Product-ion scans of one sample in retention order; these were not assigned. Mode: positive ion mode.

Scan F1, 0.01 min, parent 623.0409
Product m/z,Abund
289.9440,0.048
331.9558,0.070
351.9592,0.086
393.9715,0.173
413.9733,0.116
415.9716,0.147
455.9858,0.155
457.9850,0.057
475.9925,0.192
477.9909,0.362
478.9864,0.047
540.0060,1.000
541.0082,0.121
558.0165,0.377

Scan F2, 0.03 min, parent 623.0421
Product m/z,Abund
331.9547,0.094
351.9610,0.063
393.9720,0.178
413.9776,0.080
415.9745,0.079
455.9856,0.134
457.9811,0.055
475.9941,0.184
477.9884,0.300
478.9932,0.042
540.0065,0.793
541.0071,0.096
558.0163,0.265
623.0327,1.000

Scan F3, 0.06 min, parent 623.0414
Product m/z,Abund
289.9435,0.061
331.9558,0.087
351.9576,0.105
393.9712,0.185
413.9787,0.142
415.9737,0.138
455.9844,0.097
457.9863,0.058
475.9945,0.188
477.9905,0.372
478.9931,0.058
540.0068,1.000
541.0075,0.111
558.0170,0.355

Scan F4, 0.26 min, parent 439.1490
Product m/z,Abund
98.9735,0.044
116.0695,0.063
293.0583,0.059
437.1255,0.210
439.1428,1.000

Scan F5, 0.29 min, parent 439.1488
Product m/z,Abund
277.0941,0.128
437.1252,1.000

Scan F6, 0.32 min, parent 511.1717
Product m/z,Abund
119.0484,0.085
123.0439,0.194
136.0749,0.824
137.0789,0.205
147.0436,0.138
165.0545,1.000
166.0580,0.132
182.0811,0.803
262.1290,0.075
264.0664,0.107
277.0887,0.228
365.0745,0.081
419.1183,0.197
509.1493,0.244

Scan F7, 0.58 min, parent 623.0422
Product m/z,Abund
269.9374,0.056
289.9436,0.061
331.9553,0.076
351.9603,0.076
393.9692,0.178
413.9776,0.150
415.9707,0.165
455.9876,0.176
457.9847,0.066
475.9921,0.197
477.9899,0.412
540.0063,1.000
541.0101,0.123
558.0193,0.326

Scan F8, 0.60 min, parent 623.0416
Product m/z,Abund
289.9413,0.055
331.9572,0.071
351.9586,0.083
393.9702,0.172
395.9630,0.049
413.9766,0.118
415.9707,0.141
455.9879,0.213
457.9825,0.052
475.9926,0.207
477.9887,0.361
540.0065,1.000
541.0077,0.110
558.0153,0.325

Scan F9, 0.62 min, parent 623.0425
Product m/z,Abund
125.9905,0.048
331.9539,0.091
351.9599,0.066
353.9582,0.059
393.9711,0.215
413.9785,0.113
415.9718,0.134
455.9893,0.208
457.9854,0.083
475.9931,0.230
477.9892,0.401
540.0069,1.000
541.0080,0.127
558.0148,0.343

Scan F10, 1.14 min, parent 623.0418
Product m/z,Abund
289.9411,0.058
331.9550,0.081
351.9595,0.057
353.9516,0.052
393.9708,0.150
413.9776,0.103
415.9736,0.161
455.9886,0.153
457.9793,0.056
475.9922,0.242
477.9883,0.347
540.0056,1.000
541.0111,0.107
558.0175,0.334

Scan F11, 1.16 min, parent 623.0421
Product m/z,Abund
311.9485,0.057
331.9519,0.145
351.9616,0.051
393.9692,0.203
413.9802,0.183
415.9756,0.129
455.9874,0.152
475.9899,0.202
477.9876,0.334
478.9874,0.069
540.0076,1.000
541.0086,0.103
558.0157,0.367
559.0160,0.063

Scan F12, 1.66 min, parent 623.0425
Product m/z,Abund
331.9520,0.079
351.9612,0.044
353.9549,0.047
393.9709,0.186
413.9781,0.104
415.9711,0.138
455.9868,0.163
457.9872,0.048
475.9935,0.268
477.9900,0.353
478.9926,0.057
540.0070,1.000
541.0083,0.086
558.0156,0.380

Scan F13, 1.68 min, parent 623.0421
Product m/z,Abund
289.9436,0.044
331.9548,0.036
353.9559,0.056
393.9688,0.132
413.9771,0.074
415.9736,0.109
455.9870,0.128
457.9846,0.050
475.9926,0.138
477.9887,0.310
540.0057,0.737
541.0081,0.105
558.0176,0.219
623.0333,1.000

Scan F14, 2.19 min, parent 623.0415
Product m/z,Abund
291.9395,0.048
331.9559,0.079
351.9620,0.076
393.9704,0.135
413.9786,0.067
415.9781,0.094
455.9888,0.145
475.9926,0.169
477.9880,0.310
478.9925,0.077
540.0070,0.954
541.0089,0.093
558.0162,0.312
623.0330,1.000

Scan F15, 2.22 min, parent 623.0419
Product m/z,Abund
291.9384,0.057
331.9517,0.098
353.9535,0.065
393.9723,0.265
413.9752,0.088
415.9734,0.138
455.9893,0.178
457.9843,0.073
475.9956,0.214
477.9894,0.452
478.9886,0.065
540.0051,1.000
541.0095,0.093
558.0181,0.349

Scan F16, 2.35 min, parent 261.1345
Product m/z,Abund
56.9676,0.073
70.0647,0.151
84.9591,0.210
98.9751,0.076
103.0536,0.391
116.0705,0.116
120.0801,1.000
128.9869,0.074
130.0671,0.064
130.9315,0.097
132.0438,0.061
176.9823,0.078
194.9424,0.064
261.1359,0.058

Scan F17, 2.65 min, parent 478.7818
Product m/z,Abund
70.0640,0.192
84.0811,0.074
129.1012,0.370
211.1430,0.081
213.1481,0.066
217.1181,1.000
218.1214,0.180
226.1170,0.305
227.1254,0.089
228.1718,0.145
297.1973,0.073
325.1850,0.183
326.1950,0.057
412.2196,0.120

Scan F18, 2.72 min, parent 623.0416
Product m/z,Abund
289.9442,0.058
331.9524,0.122
333.9473,0.043
351.9588,0.065
393.9714,0.167
413.9800,0.130
415.9710,0.103
416.9669,0.050
455.9858,0.144
475.9944,0.201
477.9893,0.336
540.0065,1.000
541.0120,0.120
558.0177,0.328

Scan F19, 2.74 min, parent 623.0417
Product m/z,Abund
289.9414,0.056
290.9245,0.061
331.9544,0.071
351.9595,0.086
353.9579,0.058
393.9712,0.112
413.9770,0.116
415.9706,0.109
455.9870,0.124
475.9924,0.195
477.9889,0.329
540.0073,1.000
541.0072,0.109
558.0162,0.318

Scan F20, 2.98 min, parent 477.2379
Product m/z,Abund
120.0802,0.116
138.0904,0.056
188.0772,0.051
220.1166,0.051
226.1191,0.051
235.1187,0.063
247.0797,0.056
294.1090,0.055
323.0165,0.068
414.1617,0.055
477.2311,1.000

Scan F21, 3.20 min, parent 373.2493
Product m/z,Abund
86.0964,1.000
87.1035,0.039
132.1010,0.243
143.1178,0.185
151.0955,0.033
157.1327,0.577
158.1359,0.073
171.1109,0.031
185.1265,0.086
189.1235,0.113
242.1486,0.039
253.1385,0.028
312.1937,0.057
355.9584,0.041

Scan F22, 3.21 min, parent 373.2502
Product m/z,Abund
72.0831,0.025
86.0963,1.000
87.0994,0.060
132.1026,0.199
143.1177,0.154
144.1164,0.023
157.1332,0.437
158.1378,0.056
171.1140,0.046
180.1040,0.024
185.1270,0.065
189.1233,0.048
243.9329,0.025
312.1889,0.038

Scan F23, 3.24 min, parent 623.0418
Product m/z,Abund
269.9350,0.047
331.9528,0.076
351.9597,0.069
393.9702,0.185
413.9770,0.106
415.9724,0.140
455.9851,0.194
475.9940,0.208
477.9893,0.309
478.9849,0.061
540.0064,1.000
541.0076,0.145
558.0177,0.270
559.0199,0.051

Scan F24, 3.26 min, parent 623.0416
Product m/z,Abund
289.9426,0.055
331.9554,0.083
351.9611,0.072
353.9557,0.060
393.9721,0.172
413.9796,0.096
415.9749,0.102
455.9900,0.170
457.9844,0.056
475.9933,0.156
477.9883,0.371
540.0071,1.000
541.0082,0.079
558.0174,0.285

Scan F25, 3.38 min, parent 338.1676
Product m/z,Abund
124.0722,0.593
180.1005,1.000
267.0738,0.678
312.9125,0.593
313.2009,0.585
335.6587,0.585

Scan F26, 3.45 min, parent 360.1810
Product m/z,Abund
86.0938,0.536
110.0699,0.677
182.0710,0.445
232.1108,1.000
270.0342,0.452
318.8776,0.374
357.1685,0.503
358.1693,0.536

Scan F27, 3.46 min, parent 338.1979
Product m/z,Abund
136.0731,0.465
164.0704,1.000
180.1049,0.631
196.0880,0.364
230.0236,0.272
263.0996,0.254
267.9520,0.298
277.0925,0.290

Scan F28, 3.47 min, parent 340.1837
Product m/z,Abund
124.0739,0.272
135.1214,0.114
179.9639,0.146
180.1025,0.160
196.0994,0.120
338.1688,0.288
340.1804,1.000

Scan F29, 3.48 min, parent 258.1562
Product m/z,Abund
84.9589,0.072
110.0690,0.038
126.0918,0.046
127.0774,0.051
134.0842,0.461
140.9168,0.037
141.0930,0.084
149.0883,0.040
155.0892,0.170
164.0942,1.000
178.0922,0.043
198.1144,0.048
215.1325,0.034
230.9287,0.033

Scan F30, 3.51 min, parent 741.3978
Product m/z,Abund
531.2252,0.006
594.0402,0.006
741.3881,1.000

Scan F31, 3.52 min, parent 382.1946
Product m/z,Abund
180.1005,1.000
303.1865,0.375
332.1078,0.375
354.9968,0.307
362.4182,0.328
379.6814,0.859

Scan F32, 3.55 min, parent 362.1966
Product m/z,Abund
133.0928,0.790
206.9313,0.732
233.0676,1.000
235.1406,0.883
308.9253,0.721
314.1496,0.697
320.9014,0.744
331.1693,0.674
359.6862,0.930
360.1882,0.709

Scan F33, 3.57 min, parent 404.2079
Product m/z,Abund
86.0965,1.000
91.0558,0.556
129.0996,0.764
133.0865,0.717
140.0669,0.604
147.1130,0.745
173.1300,0.566
180.1009,0.651
275.1433,0.679
280.0900,0.594
291.0640,0.613
379.1828,0.613
401.6933,0.575
402.1984,0.953

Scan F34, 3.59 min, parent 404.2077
Product m/z,Abund
89.0643,0.029
98.0595,0.023
133.0854,0.020
163.1055,0.021
245.1166,0.030
261.1257,0.021
277.0910,0.030
279.1345,0.038
298.8917,0.021
357.1725,0.024
360.9020,0.020
401.1895,0.026
401.6901,0.052
404.2022,1.000

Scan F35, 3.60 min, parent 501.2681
Product m/z,Abund
180.1024,0.095
229.1541,0.054
355.1636,0.053
426.9301,0.058
480.2491,0.061
498.2531,0.257
498.7553,0.096
499.2518,0.126
501.2632,1.000

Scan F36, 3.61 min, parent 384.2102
Product m/z,Abund
187.0716,0.402
259.1375,1.000
286.2408,0.360
317.9964,0.360
318.8329,0.360
359.6927,0.347
381.1893,0.354
382.1922,0.652

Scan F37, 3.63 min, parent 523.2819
Product m/z,Abund
120.0786,0.272
133.0842,0.549
140.0670,0.374
166.0874,0.339
240.1670,0.257
303.1701,0.300
364.1913,0.276
431.5241,0.241
442.9431,0.230
467.2675,0.230
494.3994,0.234
510.3051,0.358
520.2682,1.000
520.7653,0.732

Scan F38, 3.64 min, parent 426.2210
Product m/z,Abund
129.0517,0.390
180.1006,0.426
220.9386,0.259
227.1094,0.287
258.1347,0.319
303.0998,0.319
338.9550,0.339
343.1591,0.343
391.2007,0.379
401.1968,0.319
401.6974,0.597
423.2069,0.693
423.7131,1.000
424.7105,0.478

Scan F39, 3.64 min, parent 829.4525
Product m/z,Abund
424.9046,0.017
588.5305,0.016
644.0078,0.016
829.4404,1.000

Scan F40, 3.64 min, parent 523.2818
Product m/z,Abund
136.0769,0.281
180.1011,0.914
283.1710,0.271
303.1745,0.575
412.3228,0.357
505.1686,0.290
520.2615,0.547
520.7584,0.444
521.2076,1.000
521.2630,0.900

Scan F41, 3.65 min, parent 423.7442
Product m/z,Abund
99.9891,0.359
128.0674,0.461
180.1025,1.000
313.6660,0.407
375.1188,0.676
401.1987,0.365

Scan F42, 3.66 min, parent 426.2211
Product m/z,Abund
118.9965,0.166
124.0816,0.173
180.1019,1.000
301.1630,0.168
306.9829,0.142
327.0770,0.142
347.0173,0.182
352.1204,0.133
423.2148,0.248
423.7043,0.196
424.2092,0.248

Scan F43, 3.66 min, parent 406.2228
Product m/z,Abund
89.0591,0.043
122.0634,0.049
126.0926,0.027
144.0761,0.050
180.1029,0.040
272.1421,0.030
279.1345,0.027
289.0970,0.031
340.8829,0.031
403.2069,0.030
403.7091,0.067
404.1992,0.055
406.2180,1.000

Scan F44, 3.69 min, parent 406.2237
Product m/z,Abund
177.1095,0.052
180.1024,0.077
206.1169,0.082
234.1155,0.049
271.1484,0.043
359.2536,0.049
404.2024,0.068
406.2176,1.000

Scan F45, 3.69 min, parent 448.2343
Product m/z,Abund
89.0611,0.376
125.0805,0.216
180.1042,0.339
335.9106,0.168
361.1447,0.210
391.1961,0.160
433.1874,0.165
435.2206,0.174
445.2180,1.000
445.7193,0.972
446.2192,0.423

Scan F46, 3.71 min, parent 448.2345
Product m/z,Abund
130.0636,0.278
177.1096,0.285
180.1033,0.413
221.1325,0.281
222.0779,0.237
267.1438,0.220
294.9102,0.241
305.1526,0.200
426.9661,0.197
433.2292,0.220
437.2272,0.237
445.2203,0.688
445.7213,1.000
446.2270,0.308

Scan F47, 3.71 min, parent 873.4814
Product m/z,Abund
213.1232,0.936
529.7415,0.952
622.0363,1.000
744.2737,0.920
871.3649,0.984

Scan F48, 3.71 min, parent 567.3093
Product m/z,Abund
127.0832,0.104
133.0853,0.333
180.0995,0.140
239.1032,0.127
375.1915,0.145
503.0912,0.103
503.1804,0.143
511.1161,0.106
545.5505,0.124
564.2904,1.000
564.7971,0.522
565.2964,0.129
565.7883,0.110

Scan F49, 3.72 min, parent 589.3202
Product m/z,Abund
242.1522,0.046
303.1697,0.060
444.1872,0.036
458.7126,0.040
483.9124,0.034
488.7296,0.048
523.5790,0.049
575.2950,0.037
586.2999,0.104
586.8022,0.116
587.3043,0.076
589.3126,1.000

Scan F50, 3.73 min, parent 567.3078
Product m/z,Abund
89.0576,0.123
133.0857,0.341
155.0712,0.074
177.1151,0.067
291.1654,0.104
303.1703,0.121
305.1551,0.084
349.1851,0.125
437.2317,0.091
528.7991,0.066
564.2883,1.000
564.7897,0.563
565.2923,0.336

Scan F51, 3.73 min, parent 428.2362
Product m/z,Abund
124.0752,0.023
180.1034,0.025
233.0686,0.030
287.1602,0.023
300.1412,0.024
305.1712,0.122
388.9974,0.026
425.2190,0.045
425.7268,0.027
426.2137,0.143
426.7065,0.023
428.2311,1.000

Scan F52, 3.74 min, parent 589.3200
Product m/z,Abund
89.0589,0.341
133.0854,0.276
180.1019,0.383
285.0662,0.304
349.1821,0.267
540.1925,0.267
578.8262,0.259
586.2731,0.407
586.3082,1.000
586.8088,0.613
587.3058,0.469

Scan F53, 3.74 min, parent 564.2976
Product m/z,Abund
72.0813,0.065
111.0434,0.075
177.1154,0.087
213.1251,0.068
269.1450,0.072
382.1820,0.064
407.0276,0.085
564.2897,1.000

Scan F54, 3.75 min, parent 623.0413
Product m/z,Abund
289.9445,0.069
331.9550,0.112
351.9593,0.068
393.9712,0.156
395.9686,0.048
413.9756,0.089
415.9711,0.111
455.9910,0.144
475.9938,0.234
477.9901,0.357
540.0063,1.000
541.0101,0.104
558.0189,0.282
589.3129,0.046

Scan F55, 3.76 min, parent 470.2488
Product m/z,Abund
133.0852,0.194
166.0829,0.197
170.0934,0.282
182.0907,0.335
283.0756,0.185
347.1147,0.188
347.1709,0.550
348.1745,0.273
454.1624,0.209
463.2534,0.182
467.2296,1.000
467.7439,0.238
468.1285,0.194
468.2268,0.323

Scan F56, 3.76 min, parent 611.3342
Product m/z,Abund
133.0869,0.149
180.1048,0.124
321.1590,0.106
367.2122,0.106
437.2290,0.116
467.2615,0.131
481.6647,0.127
592.3171,0.104
608.3129,1.000
608.8197,0.448
609.3223,0.584

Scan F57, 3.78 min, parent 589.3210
Product m/z,Abund
87.0408,0.008
89.0595,0.028
95.0490,0.008
133.0865,0.029
155.0673,0.009
217.0971,0.008
303.1675,0.013
332.1737,0.008
586.3020,0.130
586.8008,0.092
587.2902,0.014
587.3212,0.016
587.8046,0.014
589.3126,1.000

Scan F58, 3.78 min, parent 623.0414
Product m/z,Abund
331.9561,0.058
351.9613,0.072
393.9724,0.153
413.9767,0.114
415.9698,0.097
455.9885,0.119
475.9948,0.132
477.9869,0.353
540.0070,0.848
541.0049,0.101
558.0182,0.291
589.3126,0.116
589.8199,0.062
623.0328,1.000

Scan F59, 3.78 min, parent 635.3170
Product m/z,Abund
116.0686,0.031
213.1222,0.032
335.1377,0.056
343.1660,1.000
344.1675,0.199
388.2357,0.038
466.2441,0.042
467.2420,0.033
468.2426,0.033
469.2452,0.031
508.2285,0.034
510.2224,0.077
633.3386,0.211
635.3131,0.205

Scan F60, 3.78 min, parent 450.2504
Product m/z,Abund
115.0400,0.196
133.0830,0.268
144.0761,0.257
180.0990,0.268
430.0982,0.179
447.2340,0.383
447.7353,0.323
448.2321,1.000

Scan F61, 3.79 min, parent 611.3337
Product m/z,Abund
177.1116,0.048
180.1020,0.091
195.1248,0.069
303.1788,0.048
553.5723,0.056
605.2939,0.048
608.3201,0.333
608.8132,0.260
609.3226,0.094
611.3248,1.000

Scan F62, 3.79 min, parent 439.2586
Product m/z,Abund
109.1012,0.109
133.0870,0.055
181.0493,0.174
205.0501,0.047
219.0657,0.048
261.1094,0.045
273.1468,0.117
289.1491,0.051
301.1440,0.304
302.1458,0.060
319.1536,1.000
320.1561,0.254
394.1663,0.114
423.1473,0.045

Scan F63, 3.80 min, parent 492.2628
Product m/z,Abund
124.0743,0.279
126.0914,0.264
166.0855,0.315
180.1000,0.438
199.0079,0.217
239.1380,0.264
360.1889,0.214
374.3673,0.272
489.2480,1.000
489.7514,0.275
490.2284,0.286
490.3466,0.210

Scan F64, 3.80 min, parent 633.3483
Product m/z,Abund
153.0939,0.082
303.1649,0.091
343.1633,1.000
344.1691,0.176
388.2070,0.074
467.2579,0.102
481.2698,0.096
510.2197,0.065
511.2288,0.133
619.3480,0.078
630.3284,0.287
630.8297,0.250
631.3293,0.182
631.8391,0.158

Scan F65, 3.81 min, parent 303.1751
Product m/z,Abund
81.0555,0.210
96.0802,0.103
106.0639,0.062
119.0744,0.057
120.0804,0.356
121.0863,0.142
124.0750,0.241
134.0960,0.091
138.0910,0.333
162.0928,0.187
180.1013,1.000
181.1060,0.069
215.0064,0.055
226.9081,0.079

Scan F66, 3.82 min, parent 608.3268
Product m/z,Abund
87.0474,0.061
89.0587,0.054
124.0763,0.060
133.0852,0.192
177.1104,0.038
199.0955,0.062
225.1110,0.040
239.1487,0.044
261.1297,0.038
303.1786,0.083
345.1497,0.039
349.1855,0.039
600.8367,0.089
608.3179,1.000

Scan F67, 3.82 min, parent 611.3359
Product m/z,Abund
87.0429,0.051
89.0591,0.124
133.0839,0.162
177.1135,0.062
213.1241,0.038
243.1202,0.042
349.1828,0.078
350.9028,0.039
393.2145,0.060
480.1818,0.055
608.3166,1.000
608.8189,0.458
609.3194,0.345
609.8244,0.060

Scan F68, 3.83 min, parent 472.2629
Product m/z,Abund
89.0587,0.047
180.1029,0.124
303.1699,0.045
344.1725,0.139
345.1787,0.104
346.1788,0.052
347.1743,0.134
367.0610,0.042
410.6891,0.048
463.6805,0.044
469.2455,0.050
470.2430,0.270
470.7433,0.199
472.2574,1.000

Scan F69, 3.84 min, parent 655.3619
Product m/z,Abund
133.0848,0.344
243.1254,0.182
261.1325,0.167
283.1734,0.138
293.1901,0.142
349.1820,0.307
532.2317,0.142
561.1512,0.140
652.3412,1.000
652.8456,0.433
653.2400,0.149
653.3390,0.751

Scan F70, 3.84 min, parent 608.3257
Product m/z,Abund
87.0448,0.223
89.0590,0.696
95.0507,0.213
113.0610,0.149
133.0849,0.728
155.0707,0.270
175.0978,0.161
177.1133,0.145
239.1385,0.205
283.1748,0.187
287.1495,0.205
341.1479,0.145
463.2562,0.207
608.3178,1.000

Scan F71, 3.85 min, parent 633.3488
Product m/z,Abund
86.0987,0.038
89.0590,0.184
133.0859,0.239
177.1105,0.048
261.1290,0.056
283.1829,0.046
303.1708,0.058
309.1949,0.038
371.2293,0.056
481.2686,0.046
630.3301,1.000
630.8297,0.661
631.3312,0.318
631.8412,0.100

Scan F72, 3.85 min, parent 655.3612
Product m/z,Abund
303.1723,0.022
349.1877,0.027
365.2890,0.028
596.2728,0.024
652.3416,0.150
652.8403,0.131
653.2907,0.029
653.3400,0.040
655.3525,1.000

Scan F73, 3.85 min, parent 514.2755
Product m/z,Abund
110.0776,0.310
136.0772,0.251
180.1025,0.493
273.0123,0.314
303.1661,0.439
387.2113,1.000
422.8413,0.310
430.9307,0.268
511.2645,0.628

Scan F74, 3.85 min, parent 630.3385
Product m/z,Abund
89.0599,0.190
111.0438,0.074
133.0838,0.319
177.1103,0.130
212.1090,0.050
213.1231,0.073
217.1174,0.054
243.1299,0.055
261.1290,0.064
303.1686,0.165
375.1993,0.073
437.2354,0.049
622.3544,0.075
630.3309,1.000

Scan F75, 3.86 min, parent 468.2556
Product m/z,Abund
110.0704,0.102
124.0749,0.045
156.0772,0.143
179.0879,0.032
271.1465,0.086
285.1575,0.180
343.1690,0.143
344.1732,1.000
345.1763,0.158
346.1765,0.036
367.0894,0.029
417.1629,0.029
429.0872,0.040
447.0951,0.101

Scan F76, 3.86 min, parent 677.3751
Product m/z,Abund
133.0862,0.590
180.0976,0.249
216.1468,0.245
303.1777,0.295
349.1746,0.257
393.2023,0.241
531.1378,0.291
615.1030,0.222
674.3552,1.000
674.8530,0.525
675.3627,0.984
675.8489,0.582

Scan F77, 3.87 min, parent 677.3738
Product m/z,Abund
133.0849,0.052
261.1296,0.024
303.1644,0.028
384.1280,0.019
437.2360,0.028
565.2891,0.027
587.2040,0.020
666.8834,0.019
674.3523,0.140
674.8536,0.156
675.3566,0.037
675.8480,0.045
677.3664,1.000

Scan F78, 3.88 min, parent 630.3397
Product m/z,Abund
89.0591,0.650
107.0690,0.183
133.0855,1.000
144.0779,0.149
175.0936,0.183
177.1111,0.760
180.1007,0.265
181.0832,0.149
221.1359,0.137
331.1745,0.324
419.0700,0.141
587.3000,0.141
622.8555,0.167
627.3502,0.149

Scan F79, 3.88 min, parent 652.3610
Product m/z,Abund
89.0610,0.302
133.0871,1.000
134.0883,0.195
177.1111,0.371
195.1186,0.162
305.1485,0.218
349.1854,0.383
419.2291,0.172
445.1738,0.162
476.6541,0.165
525.2797,0.200
588.4377,0.165
633.3473,0.165
644.3652,0.289

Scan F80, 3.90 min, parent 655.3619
Product m/z,Abund
89.0597,0.014
133.0857,0.026
177.1128,0.018
221.1401,0.011
243.1279,0.009
331.1778,0.010
393.2072,0.013
437.2381,0.009
615.8574,0.009
652.3411,0.145
652.8467,0.098
653.3514,0.029
653.8489,0.021
655.3522,1.000

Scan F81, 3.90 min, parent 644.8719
Product m/z,Abund
89.0598,0.180
133.0845,1.000
137.0594,0.181
177.1120,0.310
217.1026,0.276
243.1205,0.206
261.1347,0.243
305.1577,0.209
333.0611,0.757
437.2390,0.226
481.2621,0.403
525.2812,0.200
569.3162,0.169
584.8146,0.146

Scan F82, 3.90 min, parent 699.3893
Product m/z,Abund
133.0892,0.312
166.0896,0.178
177.1091,0.160
311.0776,0.171
393.2115,0.285
437.2394,0.202
481.2702,0.290
622.0257,0.216
633.0129,0.142
644.0111,0.530
666.4029,0.142
696.3721,1.000
696.8800,0.748
697.3755,0.704

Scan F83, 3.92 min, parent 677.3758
Product m/z,Abund
89.0593,0.180
111.0446,0.055
133.0856,0.399
177.1103,0.195
239.1456,0.053
287.1422,0.099
331.1809,0.058
393.2135,0.067
666.3770,0.098
666.8781,0.057
674.3557,1.000
674.8576,0.851
675.3703,0.296
675.8578,0.206

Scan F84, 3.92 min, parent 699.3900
Product m/z,Abund
89.0620,0.462
133.0855,0.728
134.0905,0.256
177.1135,0.605
303.1692,0.231
371.2274,0.310
375.2032,0.212
419.2292,0.330
569.3155,0.228
644.0198,0.398
696.3797,0.621
696.8721,1.000
697.2798,0.212
697.3559,0.390

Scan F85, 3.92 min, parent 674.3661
Product m/z,Abund
89.0605,0.447
133.0875,0.955
155.0733,0.477
221.1339,0.457
239.1496,0.598
305.1584,0.689
327.2041,0.568
349.1855,0.563
393.2131,0.342
481.2656,1.000
525.2873,0.467
656.8441,0.317
666.3655,0.829
666.8669,0.317

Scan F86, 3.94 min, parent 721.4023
Product m/z,Abund
89.0608,0.334
133.0860,0.416
177.1101,0.353
221.1394,0.132
304.1728,0.128
305.1607,0.130
349.1877,0.146
357.4090,0.130
710.3975,0.162
710.9080,0.156
718.3842,1.000
718.8823,0.845
719.3915,0.602
719.8831,0.345

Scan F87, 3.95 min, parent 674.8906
Product m/z,Abund
87.0450,0.306
89.0583,0.603
131.0706,0.276
133.0860,1.000
155.0714,0.263
175.0971,0.230
177.1129,0.835
178.1133,0.167
195.1212,0.224
221.1374,0.204
239.1514,0.332
327.1980,0.423
375.2028,0.199
463.2531,0.252

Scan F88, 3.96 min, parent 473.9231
Product m/z,Abund
256.1272,0.168
283.1698,0.202
328.1140,0.189
333.6874,0.166
339.0779,0.168
346.1291,0.418
347.1454,0.207
366.9436,0.168
377.3452,0.153
391.2540,0.184
432.9912,0.209
471.1965,0.322
471.9093,1.000
472.2382,0.873

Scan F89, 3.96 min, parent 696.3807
Product m/z,Abund
89.0605,0.640
131.0682,0.319
133.0849,1.000
177.1135,0.499
232.1293,0.216
269.1353,0.203
283.1748,0.373
287.1449,0.237
303.1756,0.229
305.1622,0.368
393.2087,0.185
437.2362,0.270
525.2867,0.188
688.4025,0.440

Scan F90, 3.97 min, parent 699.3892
Product m/z,Abund
87.0441,0.142
89.0593,0.318
133.0853,0.696
177.1117,0.184
261.1304,0.145
283.1740,0.185
415.2578,0.148
463.2545,0.133
644.0117,0.316
688.3854,0.124
696.3666,1.000
696.8721,0.841
697.3714,0.537
697.8751,0.178

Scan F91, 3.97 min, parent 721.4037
Product m/z,Abund
89.0590,0.316
111.0432,0.115
133.0854,0.644
177.1134,0.156
201.1057,0.110
272.1508,0.128
349.1840,0.116
371.2282,0.186
525.2857,0.130
710.3950,0.167
718.3782,0.850
718.8807,1.000
719.3803,0.632
719.8822,0.113

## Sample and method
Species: Homo sapiens
MS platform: maXis
Study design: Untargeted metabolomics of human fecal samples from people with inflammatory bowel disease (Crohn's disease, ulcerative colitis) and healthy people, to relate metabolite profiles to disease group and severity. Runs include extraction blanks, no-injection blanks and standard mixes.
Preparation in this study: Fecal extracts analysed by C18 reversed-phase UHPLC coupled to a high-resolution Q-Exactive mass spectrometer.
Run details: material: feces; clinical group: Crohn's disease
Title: IBD Severity Part 2 Human Samples
